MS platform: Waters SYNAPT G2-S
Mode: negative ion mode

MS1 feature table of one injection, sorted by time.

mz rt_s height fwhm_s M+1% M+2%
379.219 120 1.8e2 23 - -
251.094 123 2.4e2 26 - -
327.255 123 2.3e2 43 - -
367.215 123 2.2e2 105 - -
212.980 123 2.2e2 58 - -
381.162 123 1.9e2 29 - -
263.134 123 1.7e2 29 - -
159.066 123 1.5e2 38 - -
613.399 126 2.3e2 64 - -
299.188 126 2.1e2 44 - -
308.156 126 1.7e2 29 - -
170.833 126 1.6e2 23 - -
383.206 126 1.5e2 23 - -
323.154 129 2.0e2 66 - -
325.145 129 1.8e2 46 - -
267.233 129 1.7e2 67 - -
385.193 129 1.3e2 44 - -
197.156 132 2.0e2 24 - -
128.036 132 2.0e2 69 - -
309.207 132 1.6e2 15 - -
208.025 132 1.5e2 38 - -
283.155 132 1.4e2 15 - -
791.491 135 3.5e2 152 - -
179.038 135 3.4e2 58 - -
209.095 135 2.1e2 101 - -
272.232 135 1.9e2 73 - -
263.167 135 1.9e2 26 - -
214.146 135 1.8e2 35 - -
313.181 135 1.8e2 15 - -
187.134 135 1.6e2 26 - -
742.502 135 1.3e2 21 - -
267.123 138 2.2e2 23 - -
222.041 138 2.2e2 79 - -
298.247 138 2.0e2 44 - -
145.050 138 1.7e2 26 - -
381.195 138 1.6e2 32 - -
377.163 138 1.6e2 37 - -
397.160 141 2.5e2 87 - -
214.052 141 2.1e2 72 - -
183.103 141 2.1e2 26 - -
281.106 141 2.1e2 46 - -
485.282 141 1.9e2 93 - -
227.202 141 1.8e2 55 - -
294.137 141 1.7e2 15 - -
180.912 141 1.7e2 26 - -
655.443 141 1.6e2 55 - -
329.196 141 1.4e2 20 - -
475.313 141 1.4e2 20 - -
223.134 144 3.2e2 47 - -
489.280 144 2.2e2 55 - -
585.367 144 1.7e2 93 - -
339.254 144 1.7e2 53 - -
379.213 144 1.6e2 17 - -
473.312 149 2.3e2 26 - -
229.146 149 2.2e2 38 - -
295.126 149 1.9e2 23 - -
299.152 149 1.7e2 26 - -
237.043 149 1.5e2 26 - -
627.414 152 2.5e2 41 - -
499.366 152 2.3e2 76 - -
199.026 152 2.2e2 142 - -
338.125 152 2.0e2 84 - -
251.061 152 1.7e2 20 - -
395.265 155 2.5e2 55 - -
280.158 155 1.9e2 21 - -
300.264 155 1.7e2 44 - -
319.229 155 1.6e2 47 - -
162.893 155 1.5e2 41 - -
210.078 155 1.4e2 18 - -
178.950 158 3.0e2 32 - -
281.176 158 2.4e2 145 - -
257.042 158 2.4e2 107 - -
469.156 158 2.1e2 23 - -
263.132 158 1.8e2 32 - -
197.023 158 1.7e2 21 - -
281.069 158 1.4e2 21 - -
394.176 161 3.3e2 434 - -
514.325 161 3.1e2 226 - -
227.130 161 3.0e2 26 - -
235.065 161 2.7e2 116 - -
355.160 161 2.7e2 29 - -
190.012 161 1.9e2 20 - -
180.813 161 1.6e2 29 - -
367.229 164 3.5e2 29 - -
621.021 164 2.3e2 41 - -
181.879 164 2.2e2 55 - -
439.274 164 1.8e2 35 - -
129.976 164 1.8e2 66 - -
299.202 164 1.5e2 23 - -
269.249 164 1.4e2 15 - -
215.129 167 2.8e2 226 - -
384.196 167 2.2e2 29 - -
257.214 167 1.8e2 15 - -
193.052 167 1.5e2 35 - -
238.074 170 2.1e2 53 - -
195.050 170 1.8e2 29 - -
93.034 170 1.8e2 41 - -
309.208 170 1.5e2 29 - -
287.224 173 2.2e2 64 - -
218.984 173 2.1e2 41 - -
267.124 173 1.8e2 23 - -
967.677 178 3.0e2 20 60 -
67.030 178 2.4e2 29 - -
368.236 178 2.1e2 41 - -
166.033 178 2.0e2 75 - -
449.295 178 1.8e2 41 - -
294.136 178 1.6e2 23 - -
323.168 181 2.1e2 29 - -
173.031 181 1.7e2 29 - -
160.842 181 1.7e2 18 - -
339.179 184 3.0e2 38 - -
350.127 184 2.9e2 165 - -
171.948 184 2.1e2 26 - -
218.984 184 2.1e2 41 - -
323.154 184 2.0e2 23 - -
415.322 184 1.7e2 38 - -
162.839 184 1.6e2 41 - -
942.651 187 3.2e2 76 - -
287.150 187 2.6e2 23 - -
269.178 187 2.0e2 32 - -
412.196 187 1.9e2 26 - -
102.957 187 1.8e2 32 - -
215.094 187 1.7e2 32 - -
327.268 190 2.8e2 43 - -
321.172 190 1.8e2 61 - -
114.989 190 1.8e2 20 - -
409.190 190 1.8e2 79 - -
354.208 190 1.7e2 29 - -
298.157 193 2.9e2 209 - -
185.118 193 2.4e2 29 - -
187.134 193 1.8e2 46 - -
223.985 193 1.8e2 32 - -
323.219 196 2.1e2 24 - -
951.684 196 2.0e2 37 - -
409.315 199 2.9e2 17 - -
381.164 199 2.2e2 49 - -
565.326 199 2.0e2 67 - -
279.127 199 2.0e2 18 - -
267.158 202 4.2e2 152 - -
285.245 202 3.8e2 113 - -
323.160 202 3.3e2 17 - -
281.177 202 2.8e2 43 - -
251.096 202 2.8e2 128 - -
281.140 202 2.4e2 32 - -
485.349 207 3.9e2 46 - -
223.135 207 3.3e2 52 - -
492.355 207 3.3e2 17 - -
339.254 207 3.0e2 58 - -
455.144 207 3.0e2 78 - -
225.150 207 2.8e2 197 - -
223.102 207 1.8e2 29 - -
293.141 210 4.5e2 49 - -
461.161 210 3.9e2 186 - -
485.279 210 3.1e2 127 - -
267.125 210 3.1e2 69 - -
309.207 210 2.9e2 17 - -
435.279 210 2.8e2 64 - -
298.247 210 2.2e2 110 - -
367.179 210 2.1e2 41 - -
423.160 210 2.1e2 29 - -
409.275 210 2.0e2 23 - -
354.219 213 3.9e2 72 - -
792.501 213 3.6e2 29 - -
349.242 213 3.2e2 128 - -
300.263 213 3.2e2 99 - -
323.167 213 3.1e2 122 - -
492.991 213 2.9e2 90 - -
220.179 213 2.8e2 52 - -
287.223 213 2.7e2 133 - -
287.187 213 2.6e2 119 - -
253.182 213 2.2e2 26 - -
517.358 213 2.1e2 32 - -
269.139 213 2.1e2 96 - -
274.979 213 1.9e2 38 - -
305.176 213 1.9e2 38 - -
345.193 213 1.8e2 38 - -
342.201 216 4.8e2 52 - -
962.649 216 4.7e2 61 - -
506.341 216 3.0e2 87 - -
571.350 216 3.0e2 506 - -
397.159 216 2.6e2 119 - -
409.188 216 2.5e2 44 - -
572.350 216 2.2e2 32 - -
385.168 216 2.2e2 18 - -
308.153 216 2.1e2 15 - -
210.042 216 2.0e2 79 - -
429.154 216 2.0e2 46 - -
278.143 216 1.9e2 96 - -
249.116 219 3.9e2 139 - -
335.190 219 3.8e2 267 - -
469.285 219 3.5e2 52 - -
569.303 219 3.1e2 72 - -
473.309 219 3.1e2 64 - -
387.115 219 3.0e2 53 - -
327.219 219 3.0e2 134 - -
433.335 219 2.9e2 122 - -
655.423 219 2.8e2 55 - -
275.167 219 2.7e2 61 - -
295.178 219 2.7e2 41 - -
272.232 219 2.7e2 84 - -
299.149 219 2.6e2 73 - -
258.052 219 2.5e2 113 - -
413.237 219 2.5e2 58 - -
208.987 219 2.5e2 87 - -
817.516 219 2.4e2 49 - -
169.087 219 2.3e2 26 - -
253.081 219 2.3e2 29 - -
285.172 219 2.2e2 38 - -
255.161 219 2.1e2 113 - -
183.102 219 2.1e2 63 - -
407.248 219 2.0e2 29 - -
393.195 219 1.9e2 26 - -
296.045 219 1.8e2 90 - -
475.180 222 4.8e2 35 - -
351.253 222 4.6e2 142 - -
179.037 222 4.5e2 43 - -
313.203 222 3.4e2 184 - -
349.242 222 3.2e2 128 - -
367.286 222 3.1e2 157 - -
171.103 222 2.9e2 29 - -
217.111 222 2.6e2 127 - -
311.298 222 2.5e2 29 - -
215.166 222 2.5e2 148 - -
267.233 222 2.5e2 55 - -
381.159 222 2.2e2 29 - -
338.125 222 2.1e2 29 - -
327.217 222 2.0e2 46 - -
327.258 225 3.6e2 24 - -
489.279 225 3.4e2 24 - -
391.254 225 3.3e2 87 - -
269.249 225 3.1e2 69 - -
341.271 225 3.0e2 145 - -
237.112 225 2.9e2 46 - -
257.213 225 2.8e2 113 - -
310.150 225 2.5e2 194 - -
333.264 225 2.5e2 40 - -
461.372 225 2.4e2 44 - -
409.264 225 2.3e2 26 - -
570.347 225 2.3e2 79 - -
299.200 225 1.6e2 23 - -
227.129 228 4.3e2 142 - -
336.231 228 3.8e2 90 - -
337.169 228 3.5e2 128 - -
381.190 228 3.4e2 40 - -
544.317 228 3.2e2 194 - -
185.082 228 3.1e2 151 - -
449.296 228 2.9e2 81 - -
323.125 228 2.7e2 186 - -
353.145 228 2.6e2 29 - -
964.652 228 2.6e2 34 - -
413.194 228 2.6e2 32 - -
243.180 228 2.3e2 26 - -
493.369 228 2.2e2 20 - -
586.369 228 2.0e2 23 - -
378.156 228 1.9e2 46 - -
669.461 231 3.7e2 122 - -
380.273 231 3.6e2 151 - -
216.046 231 3.2e2 70 - -
285.135 231 2.6e2 44 - -
384.162 236 4.1e2 162 - -
473.313 236 3.4e2 29 - -
463.314 236 3.2e2 58 - -
186.114 236 3.1e2 315 - -
527.320 236 3.0e2 32 - -
471.333 236 2.9e2 55 - -
128.036 236 2.9e2 69 - -
211.134 236 2.6e2 142 - -
355.286 236 2.6e2 64 - -
585.365 236 2.6e2 142 - -
557.339 236 2.5e2 75 - -
209.048 236 2.2e2 119 - -
617.361 236 2.0e2 29 - -
338.209 239 4.0e2 116 - -
331.123 239 4.0e2 157 - -
323.222 239 3.7e2 110 - -
1031.582 239 3.7e2 286 - -
209.084 239 3.3e2 296 - -
249.033 239 3.0e2 61 - -
357.166 239 3.0e2 107 - -
333.208 239 2.9e2 99 - -
455.250 239 2.7e2 23 - -
738.486 239 2.4e2 38 - -
409.195 239 2.3e2 29 - -
235.065 239 2.3e2 44 - -
311.223 242 3.6e2 448 - -
269.176 242 3.5e2 130 - -
223.030 242 3.4e2 78 - -
792.494 242 3.1e2 116 - -
569.339 242 3.0e2 293 - -
465.342 242 2.2e2 43 - -
582.984 242 1.8e2 61 - -
492.348 245 4.0e2 41 - -
967.680 245 3.7e2 47 - -
485.351 245 3.7e2 72 - -
395.258 245 3.3e2 29 - -
242.083 245 3.2e2 183 - -
341.144 245 3.0e2 58 - -
394.179 245 2.9e2 23 - -
345.139 245 2.7e2 58 - -
599.381 245 2.5e2 81 - -
162.893 245 2.3e2 24 - -
329.272 245 2.1e2 21 - -
138.104 245 2.1e2 12 - -
384.936 245 2.0e2 37 - -
533.295 245 2.0e2 43 - -
493.360 245 1.9e2 41 - -
281.106 245 1.8e2 15 - -
381.195 248 4.1e2 142 - -
499.366 248 3.5e2 136 - -
516.335 248 3.4e2 189 - -
323.159 248 3.3e2 26 - -
473.305 248 2.8e2 41 - -
382.252 248 2.5e2 139 - -
520.379 248 2.3e2 73 - -
379.180 248 2.2e2 95 - -
617.355 248 1.8e2 84 - -
267.162 251 3.4e2 18 - -
316.949 251 3.3e2 256 - -
151.040 251 3.0e2 501 - -
398.232 251 2.8e2 174 - -
443.303 251 2.7e2 111 - -
293.213 251 2.6e2 140 - -
209.094 251 2.5e2 69 - -
253.083 251 2.0e2 46 - -
237.151 251 2.0e2 26 - -
278.142 251 1.9e2 61 - -
659.405 254 3.8e2 142 - -
492.363 254 3.6e2 70 - -
409.313 254 3.0e2 187 - -
263.166 254 3.0e2 212 - -
245.985 254 3.0e2 55 - -
497.335 254 2.8e2 191 - -
614.397 254 2.8e2 73 - -
686.435 254 2.6e2 119 - -
114.989 254 2.6e2 73 - -
275.091 254 2.5e2 61 - -
223.985 254 2.4e2 41 - -
407.251 254 2.3e2 32 - -
237.115 254 2.1e2 18 - -
265.111 254 2.0e2 41 - -
321.173 254 1.8e2 52 - -
297.022 257 3.7e2 23 - -
281.176 257 3.7e2 168 - -
327.255 257 3.3e2 111 - -
173.119 257 3.1e2 49 - -
627.453 257 2.9e2 21 - -
295.157 257 2.7e2 312 - -
297.171 257 2.4e2 26 - -
1017.669 257 2.4e2 35 - -
294.138 257 2.3e2 35 - -
429.155 257 2.2e2 29 - -
257.175 257 2.1e2 26 - -
565.320 257 1.8e2 35 - -
395.318 260 4.7e2 70 - -
1064.654 260 3.4e2 64 - -
353.164 260 3.3e2 67 - -
220.147 260 2.6e2 128 - -
369.338 260 1.9e2 26 - -
287.068 265 3.4e2 318 - -
613.398 265 3.3e2 530 - -
382.196 265 2.4e2 20 - -
223.101 265 2.3e2 46 - -
218.986 265 2.2e2 26 - -
817.515 265 2.1e2 151 - -
188.035 265 2.1e2 29 - -
572.347 265 2.0e2 58 - -
431.191 268 4.4e2 122 - -
337.238 268 3.7e2 209 - -
463.311 268 3.4e2 47 - -
167.107 268 3.2e2 122 - -
237.113 268 3.1e2 84 - -
249.979 268 2.4e2 81 - -
279.125 268 2.2e2 35 - -
386.197 268 2.1e2 58 - -
282.252 271 3.8e2 162 - -
437.345 271 3.3e2 26 - -
299.187 271 3.3e2 104 - -
612.397 271 3.2e2 168 - -
441.203 271 3.1e2 116 - -
510.314 271 3.1e2 174 - -
469.285 271 3.0e2 93 - -
600.380 271 2.9e2 181 - -
171.066 271 2.8e2 121 - -
295.188 271 2.8e2 58 - -
325.164 271 2.6e2 29 - -
267.235 271 2.6e2 46 - -
493.369 271 2.4e2 64 - -
413.235 271 2.3e2 38 - -
380.165 271 2.3e2 37 - -
554.264 274 3.0e2 396 - -
199.026 274 2.5e2 104 - -
323.153 274 2.3e2 55 - -
432.197 274 2.2e2 61 - -
285.171 274 2.2e2 26 - -
648.374 274 2.1e2 67 - -
238.073 274 2.0e2 105 - -
240.027 274 1.9e2 20 - -
411.387 274 1.8e2 26 - -
792.496 277 3.5e2 168 - -
383.318 277 3.2e2 191 - -
